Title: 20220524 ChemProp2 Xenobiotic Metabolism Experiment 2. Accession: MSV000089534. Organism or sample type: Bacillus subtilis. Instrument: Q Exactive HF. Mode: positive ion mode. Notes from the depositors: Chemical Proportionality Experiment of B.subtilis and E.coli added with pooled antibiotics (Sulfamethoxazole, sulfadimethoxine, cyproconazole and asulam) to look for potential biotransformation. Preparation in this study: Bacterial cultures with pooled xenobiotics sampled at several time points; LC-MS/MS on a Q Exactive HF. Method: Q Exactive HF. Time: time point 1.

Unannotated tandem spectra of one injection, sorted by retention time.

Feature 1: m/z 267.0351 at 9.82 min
{52.997, 9}, {73.047, 47}, {91.058, 100},
{224.802, 16}, {229.001, 30}, {252.983, 20},
{265.022, 12}, {267.032, 19}

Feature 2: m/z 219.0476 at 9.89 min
{57.070, 2}, {73.047, 43}, {75.027, 2},
{91.058, 100}, {93.037, 2}, {107.085, 2},
{109.101, 2}, {111.080, 3}, {114.074, 2},
{121.065, 3}, {137.082, 3}, {175.148, 3},
{193.158, 3}, {204.163, 1}

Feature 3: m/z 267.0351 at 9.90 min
{61.011, 12}, {73.047, 52}, {91.058, 100},
{224.782, 19}, {224.805, 22}, {225.111, 15},
{229.000, 19}, {252.983, 15}

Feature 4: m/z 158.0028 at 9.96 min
{57.034, 1}, {57.070, 1}, {63.003, 1},
{72.081, 5}, {74.060, 3}, {78.997, 10},
{95.050, 2}, {97.008, 39}, {106.992, 21},
{113.060, 5}, {116.071, 3}, {120.023, 1},
{121.099, 1}, {125.003, 100}, {148.018, 4},
{152.997, 1}

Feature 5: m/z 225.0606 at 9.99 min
{114.085, 28}, {211.008, 35}, {221.986, 100}

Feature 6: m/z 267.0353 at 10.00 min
{73.047, 52}, {91.058, 100}, {224.806, 22},
{229.000, 33}, {252.985, 17}, {265.019, 11},
{267.032, 21}
